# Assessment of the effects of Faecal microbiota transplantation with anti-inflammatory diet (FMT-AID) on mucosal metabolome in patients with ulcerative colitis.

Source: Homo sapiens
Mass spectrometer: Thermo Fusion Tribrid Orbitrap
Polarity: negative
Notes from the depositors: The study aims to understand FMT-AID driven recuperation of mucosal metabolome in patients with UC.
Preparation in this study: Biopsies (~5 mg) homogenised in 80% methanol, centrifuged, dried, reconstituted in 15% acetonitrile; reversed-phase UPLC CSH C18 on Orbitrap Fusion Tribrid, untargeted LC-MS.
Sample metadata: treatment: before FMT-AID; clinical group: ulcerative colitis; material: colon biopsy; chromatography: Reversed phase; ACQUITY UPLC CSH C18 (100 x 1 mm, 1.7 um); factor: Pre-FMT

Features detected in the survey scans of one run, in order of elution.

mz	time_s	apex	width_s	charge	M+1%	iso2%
169.051	7	4.7e3	19	-	-	-
401.882	8	5.7e3	11	-	-	-
458.862	10	8.5e3	23	-	-	-
113.061	10	7.4e3	19	-	-	-
147.066	10	5.6e3	19	-	-	-
149.045	10	5.0e3	23	-	-	-
306.938	10	4.2e3	14	-	-	-
201.932	12	5.6e3	7	-	-	-
154.996	12	5.2e3	11	-	-	-
262.912	14	2.3e4	23	-	-	-
336.891	14	9.9e3	23	-	-	-
416.847	14	9.2e3	21	-	-	-
150.934	14	8.5e3	18	-	-	-
172.958	14	6.1e3	12	-	-	-
328.895	14	5.1e3	11	-	-	-
73.970	14	5.0e3	19	-	-	-
174.926	16	1.8e4	21	-	-	-
257.857	16	1.5e4	21	-	-	-
130.936	16	1.4e4	18	-	-	-
198.885	16	1.3e4	19	-	-	-
165.894	16	1.0e4	16	-	-	-
387.834	16	7.6e3	16	-	-	-
218.963	16	7.4e3	21	-	-	-
147.947	16	7.4e3	16	-	-	-
85.946	16	7.2e3	16	-	-	-
75.010	16	6.0e3	18	-	-	-
301.918	16	6.0e3	14	-	-	-
193.927	16	5.4e3	14	-	-	-
129.936	17	9.5e4	21	-	-	-
163.897	17	3.4e4	18	-	-	-
322.887	17	2.9e4	23	-	-	-
119.907	17	2.0e4	16	-	-	-
218.854	17	1.4e4	18	-	-	-
324.882	17	1.3e4	21	-	-	-
136.894	17	9.3e3	11	-	-	-
287.906	17	7.7e3	23	-	-	-
340.860	17	6.8e3	11	-	-	-
146.931	17	6.1e3	16	-	-	-
379.839	17	6.0e3	14	-	-	-
116.072	17	5.7e3	18	-	-	-
221.843	17	5.4e3	14	-	-	-
171.947	17	5.1e3	12	-	-	-
303.914	19	9.0e4	21	-	-	-
309.857	19	4.1e4	21	-	-	-
148.919	19	4.0e4	23	-	-	-
291.865	19	2.5e4	19	-	-	-
369.861	19	2.0e4	23	-	-	-
283.913	19	1.8e4	27	-	-	-
116.931	19	1.2e4	18	-	-	-
116.926	19	1.2e4	19	-	-	-
247.924	19	1.1e4	18	-	-	-
200.881	19	9.3e3	23	-	-	-
171.932	19	9.1e3	18	-	-	-
427.858	19	8.9e3	21	-	-	-
209.919	19	8.6e3	21	-	-	-
194.906	19	7.6e3	21	-	-	-
241.900	19	7.1e3	19	-	-	-
266.873	19	6.6e3	16	-	-	-
211.908	19	6.5e3	16	-	-	-
133.014	19	6.3e3	19	-	-	-
385.874	19	6.0e3	19	-	-	-
150.916	19	5.9e3	16	-	-	-
185.916	19	5.8e3	12	-	-	-
286.841	19	5.5e3	14	-	-	-
505.836	19	5.4e3	12	-	-	-
205.840	19	4.5e3	11	-	-	-
184.916	21	4.5e4	25	-	-	-
328.904	21	3.0e4	21	-	-	-
311.834	21	2.3e4	19	-	-	-
101.941	21	2.0e4	25	-	-	-
311.852	21	1.7e4	18	-	-	-
437.849	21	1.5e4	21	-	-	-
390.875	21	1.3e4	21	-	-	-
324.859	21	1.3e4	16	-	-	-
297.901	21	1.1e4	19	-	-	-
433.871	21	1.1e4	25	-	-	-
396.891	21	1.1e4	18	-	-	-
392.846	21	8.2e3	12	-	-	-
241.892	21	7.8e3	18	-	-	-
108.935	21	7.7e3	14	-	-	-
482.812	21	7.5e3	16	-	-	-
320.864	21	7.4e3	14	-	-	-
193.932	21	7.1e3	18	-	-	-
445.832	21	6.9e3	12	-	-	-
259.856	21	6.6e3	12	-	-	-
165.019	21	6.1e3	19	-	-	-
155.071	21	5.8e3	19	-	-	-
342.855	21	5.5e3	7	-	-	-
352.854	23	8.3e4	19	-	-	-
241.883	23	6.0e4	21	-	-	-
375.878	23	2.6e4	19	-	-	-
237.930	23	1.8e4	23	-	-	-
143.935	23	1.6e4	19	-	-	-
377.844	23	1.6e4	16	-	-	-
286.908	23	1.6e4	21	-	-	-
262.851	23	9.6e3	12	-	-	-
117.936	23	9.1e3	23	-	-	-
224.921	23	8.5e3	23	-	-	-
100.926	23	7.7e3	14	-	-	-
392.870	23	7.1e3	19	-	-	-
